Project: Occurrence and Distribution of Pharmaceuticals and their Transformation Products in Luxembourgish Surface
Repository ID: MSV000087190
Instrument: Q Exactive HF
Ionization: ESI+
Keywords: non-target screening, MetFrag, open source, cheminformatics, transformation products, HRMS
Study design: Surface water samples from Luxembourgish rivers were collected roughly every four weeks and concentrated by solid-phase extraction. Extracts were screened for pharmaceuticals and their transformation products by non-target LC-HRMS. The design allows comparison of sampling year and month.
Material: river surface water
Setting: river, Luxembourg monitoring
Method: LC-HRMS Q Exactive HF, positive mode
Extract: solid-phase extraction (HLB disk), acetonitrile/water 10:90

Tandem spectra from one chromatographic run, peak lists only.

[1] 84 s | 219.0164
(61.0109 | 2) (116.9662 | 3) (130.9820 | 7) (141.0006 | 3) (144.9977 | 29) (159.0133 | 100) (173.0290 | 4) (176.9697 | 2) (205.0010 | 3) (219.0168 | 12)

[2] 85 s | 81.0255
(63.0066 | 36) (64.0144 | 8) (64.9859 | 4) (65.9937 | 100) (79.0543 | 3)

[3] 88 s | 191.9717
(54.9192 | 33) (58.0653 | 52) (111.9187 | 33) (135.0440 | 65) (138.1277 | 51) (140.0864 | 37) (141.0904 | 42) (149.0597 | 41) (159.8273 | 38) (166.1228 | 100)

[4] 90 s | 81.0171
(63.0066 | 21) (64.0144 | 5) (64.9858 | 2) (65.9936 | 60) (79.0543 | 2) (81.0171 | 100)

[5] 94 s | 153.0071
(84.9597 | 100) (88.9526 | 4) (102.9703 | 18) (103.0059 | 3) (107.0009 | 4) (116.9860 | 4) (120.9810 | 5) (121.0165 | 18) (134.9965 | 4) (139.0271 | 4)

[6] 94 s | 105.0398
(58.9981 | 8) (68.9823 | 57) (70.9980 | 6) (72.9372 | 7) (73.0135 | 3) (77.0085 | 10) (79.0543 | 3) (86.9558 | 3) (86.9641 | 2) (86.9929 | 100) (89.0085 | 5) (90.9479 | 3) (91.0242 | 9) (95.0191 | 3) (95.0493 | 4)

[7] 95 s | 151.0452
(68.9822 | 13) (86.9928 | 15) (91.0241 | 2) (101.0085 | 30) (105.0034 | 10) (119.0190 | 100) (133.0347 | 3) (137.0296 | 14)

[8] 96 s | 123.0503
(67.0544 | 2) (68.9824 | 34) (81.0700 | 7) (84.9599 | 3) (86.9558 | 10) (86.9641 | 4) (86.9929 | 87) (95.0857 | 3) (105.0035 | 100) (119.0191 | 5)

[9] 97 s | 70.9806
(56.9651 | 100) (70.9806 | 55)

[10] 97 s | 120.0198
(68.9823 | 3) (69.9831 | 38) (74.0143 | 2) (78.0093 | 2) (86.9929 | 5) (87.9561 | 3) (87.9937 | 65) (92.0249 | 7) (92.0577 | 2) (102.0093 | 8) (105.0035 | 10) (106.0042 | 100) (110.0354 | 3) (120.0197 | 44)

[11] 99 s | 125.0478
(70.9799 | 8) (88.9527 | 100) (88.9904 | 28) (92.9498 | 13) (106.9633 | 13) (107.0010 | 54) (111.0234 | 12) (121.0170 | 2)

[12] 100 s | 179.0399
(84.9598 | 5) (119.0014 | 5) (119.0191 | 2) (137.0119 | 32) (146.9963 | 17) (155.0224 | 12) (165.0068 | 100)

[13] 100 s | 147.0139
(56.9650 | 7) (84.9598 | 100) (100.9911 | 5) (102.9704 | 16) (105.0035 | 4) (119.0016 | 17) (120.9810 | 4) (137.0119 | 84)

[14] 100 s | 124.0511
(69.9831 | 9) (87.9561 | 11) (87.9937 | 37) (96.0445 | 3) (106.0042 | 100) (120.0201 | 4)

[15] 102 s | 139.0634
(69.0336 | 3) (84.9598 | 100) (88.9527 | 25) (88.9903 | 3) (102.9704 | 13) (107.0007 | 2) (121.0166 | 5)

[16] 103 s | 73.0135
(51.3757 | 2) (53.0389 | 2) (55.0545 | 100) (56.7360 | 2) (56.9651 | 8) (58.0416 | 5) (58.9611 | 39) (58.9981 | 21) (70.9980 | 9)

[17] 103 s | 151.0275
(68.9822 | 16) (73.0135 | 2) (86.9928 | 16) (101.0084 | 39) (105.0034 | 8) (119.0190 | 100) (133.0346 | 3) (137.0295 | 11)

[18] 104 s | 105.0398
(58.9981 | 5) (68.9823 | 100) (70.9979 | 10) (73.0135 | 5) (77.0085 | 3) (86.9559 | 3) (86.9641 | 2) (86.9929 | 95) (89.0085 | 5) (91.0242 | 5)

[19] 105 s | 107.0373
(56.9651 | 51) (60.9579 | 15) (60.9956 | 4) (70.9799 | 94) (72.9955 | 7) (75.0113 | 3) (79.0062 | 3) (79.0544 | 2) (86.9929 | 2) (88.9527 | 86) (88.9904 | 100) (91.0061 | 4) (91.0544 | 3) (93.0218 | 7)

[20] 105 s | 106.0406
(59.9989 | 8) (69.9831 | 58) (71.9987 | 6) (74.0143 | 3) (78.0093 | 10) (87.9561 | 6) (87.9937 | 100) (90.0093 | 4) (92.0250 | 9) (96.0199 | 3) (102.0091 | 2)

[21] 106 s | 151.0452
(68.9823 | 18) (73.0135 | 2) (86.9928 | 16) (91.0241 | 2) (101.0085 | 39) (105.0034 | 7) (119.0191 | 100) (133.0347 | 2) (137.0296 | 12)

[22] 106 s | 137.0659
(61.0110 | 15) (68.9824 | 33) (84.9599 | 9) (86.9560 | 10) (86.9641 | 11) (86.9929 | 34) (101.0087 | 25) (105.0036 | 17) (119.0192 | 100) (123.0137 | 5)

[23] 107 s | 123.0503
(68.9823 | 46) (81.0700 | 2) (84.9597 | 4) (86.9560 | 10) (86.9641 | 7) (86.9929 | 100) (101.0086 | 2) (105.0035 | 91) (119.0191 | 4)

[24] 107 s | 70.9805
(56.9651 | 100) (70.9806 | 67)

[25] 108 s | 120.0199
(68.9822 | 2) (69.9831 | 34) (74.0144 | 2) (86.9929 | 6) (87.9561 | 2) (87.9937 | 67) (92.0249 | 6) (102.0092 | 6) (105.0035 | 10) (106.0042 | 100) (110.0355 | 3) (120.0198 | 43)

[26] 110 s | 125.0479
(51.9185 | 4) (56.9950 | 4) (63.9169 | 4) (70.9797 | 8) (74.9310 | 10) (88.9527 | 100) (88.9903 | 23) (92.9498 | 16) (97.0651 | 5) (106.9634 | 21) (107.0010 | 64) (110.9872 | 4) (111.0234 | 14)

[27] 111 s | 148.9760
(72.0346 | 29) (78.9619 | 29) (84.9599 | 82) (86.8838 | 29) (86.9857 | 25) (92.8751 | 33) (121.0288 | 100) (139.0093 | 54)

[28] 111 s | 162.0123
(60.0810 | 7) (60.0827 | 2) (84.9598 | 15) (103.0391 | 5) (106.0409 | 2) (122.9781 | 4) (129.9861 | 3) (131.9837 | 39) (133.9809 | 5) (134.0302 | 3) (134.0353 | 4) (138.9915 | 11) (140.0079 | 4) (140.9889 | 100) (142.9859 | 2) (144.0142 | 5) (147.9967 | 38) (148.0452 | 3) (149.9942 | 17) (152.0468 | 3) (157.0019 | 3) (158.0207 | 2)

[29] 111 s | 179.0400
(119.0015 | 2) (119.0191 | 3) (137.0119 | 32) (146.9963 | 9) (155.0225 | 17) (165.0069 | 100)

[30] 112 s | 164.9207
(62.9819 | 21) (86.9928 | 1) (101.0086 | 3) (105.0034 | 2) (119.0191 | 19) (132.9028 | 2) (137.0119 | 2) (137.0296 | 4) (155.0222 | 1) (164.9218 | 100)

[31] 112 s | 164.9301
(62.9819 | 12) (86.9928 | 1) (101.0086 | 1) (105.0034 | 1) (119.0191 | 11) (132.9029 | 1) (137.0119 | 1) (137.0296 | 2) (155.0224 | 1) (164.9294 | 100)

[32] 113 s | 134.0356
(58.0652 | 6) (72.0809 | 75) (88.0758 | 4) (90.0915 | 100)

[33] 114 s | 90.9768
(58.9980 | 15) (65.0388 | 59) (71.0686 | 10) (73.0843 | 100) (77.0085 | 29)

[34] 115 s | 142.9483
(124.9377 | 100) (125.0710 | 4) (128.0622 | 8) (142.9483 | 71)

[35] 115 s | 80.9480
(63.0066 | 35) (64.0144 | 9) (64.9859 | 4) (65.9937 | 100) (79.0543 | 2) (80.9480 | 5)

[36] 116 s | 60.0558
(60.0447 | 30) (60.0558 | 100) (60.0810 | 56)

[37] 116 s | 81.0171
(63.0066 | 21) (64.0145 | 5) (64.9859 | 2) (65.9937 | 57) (79.0543 | 1) (81.0171 | 100)

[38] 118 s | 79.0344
(61.0108 | 34) (62.0186 | 9) (62.9901 | 4) (63.9979 | 100)

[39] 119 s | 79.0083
(61.0108 | 34) (62.0186 | 8) (62.9901 | 4) (63.9979 | 100)

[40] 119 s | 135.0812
(87.0634 | 19) (88.0697 | 73) (89.0759 | 100) (93.0701 | 2) (107.0860 | 4) (135.0813 | 56)

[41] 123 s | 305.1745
(157.1015 | 3) (158.0439 | 2) (185.1326 | 2) (210.9484 | 9) (213.1275 | 5) (224.9639 | 9) (227.1073 | 2) (241.1219 | 4) (258.8881 | 12) (272.9039 | 95) (276.8990 | 10) (286.9195 | 8) (290.9148 | 100)

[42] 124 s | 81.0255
(63.0066 | 36) (64.0145 | 8) (64.9859 | 4) (65.9937 | 100) (79.0543 | 3)

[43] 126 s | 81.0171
(63.0066 | 22) (64.0145 | 5) (64.9859 | 2) (65.9937 | 59) (79.0543 | 2) (81.0171 | 100)

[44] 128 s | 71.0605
(54.0341 | 85) (71.0605 | 100)

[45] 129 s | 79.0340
(61.0108 | 34) (62.0186 | 8) (62.9901 | 3) (63.9979 | 100)

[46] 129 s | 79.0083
(61.0108 | 34) (62.0187 | 8) (62.9901 | 3) (63.9979 | 100)

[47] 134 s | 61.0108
(61.0109 | 36) (61.0399 | 100) (61.0478 | 36) (61.0843 | 2)

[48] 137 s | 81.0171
(63.0066 | 21) (64.0144 | 5) (64.9859 | 2) (65.9937 | 59) (79.0543 | 3) (81.0171 | 100)

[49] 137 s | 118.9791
(56.9425 | 4) (72.9372 | 4) (73.0842 | 4) (79.0543 | 4) (90.9479 | 9) (91.0544 | 100) (102.9478 | 2) (104.9635 | 10) (105.0034 | 5) (117.0700 | 3)

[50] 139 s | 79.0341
(61.0108 | 35) (62.0186 | 8) (62.9901 | 4) (63.9979 | 100)

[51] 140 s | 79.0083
(61.0108 | 34) (62.0186 | 9) (62.9901 | 4) (63.9979 | 100)

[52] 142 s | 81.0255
(63.0066 | 37) (64.0145 | 9) (64.9859 | 4) (65.9937 | 100) (79.0543 | 4)

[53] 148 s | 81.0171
(63.0066 | 22) (64.0144 | 5) (64.9859 | 2) (65.9937 | 61) (79.0543 | 2) (81.0171 | 100)

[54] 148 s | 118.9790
(56.9425 | 4) (72.9373 | 5) (79.0544 | 3) (90.9479 | 8) (91.0544 | 100) (102.9479 | 3) (104.9635 | 14) (105.0035 | 4) (108.9585 | 3) (117.0700 | 4)

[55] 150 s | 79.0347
(61.0108 | 35) (62.0187 | 8) (62.9901 | 3) (63.9979 | 100)

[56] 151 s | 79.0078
(61.0108 | 35) (62.0186 | 8) (62.9901 | 3) (63.9979 | 100)

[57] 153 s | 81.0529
(63.0066 | 35) (64.0145 | 9) (64.9859 | 4) (65.9937 | 100) (79.0543 | 3) (81.0527 | 32)

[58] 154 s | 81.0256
(63.0066 | 36) (64.0145 | 9) (64.9859 | 4) (65.9937 | 100) (79.0543 | 3)

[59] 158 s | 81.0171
(63.0067 | 21) (64.0145 | 5) (64.9859 | 2) (65.9937 | 58) (79.0543 | 2) (81.0172 | 100)

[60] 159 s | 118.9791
(56.9425 | 2) (72.9373 | 3) (79.0544 | 3) (87.1000 | 5) (90.9480 | 8) (91.0544 | 100) (104.9636 | 10) (105.0035 | 2) (108.9585 | 2) (117.0700 | 4)
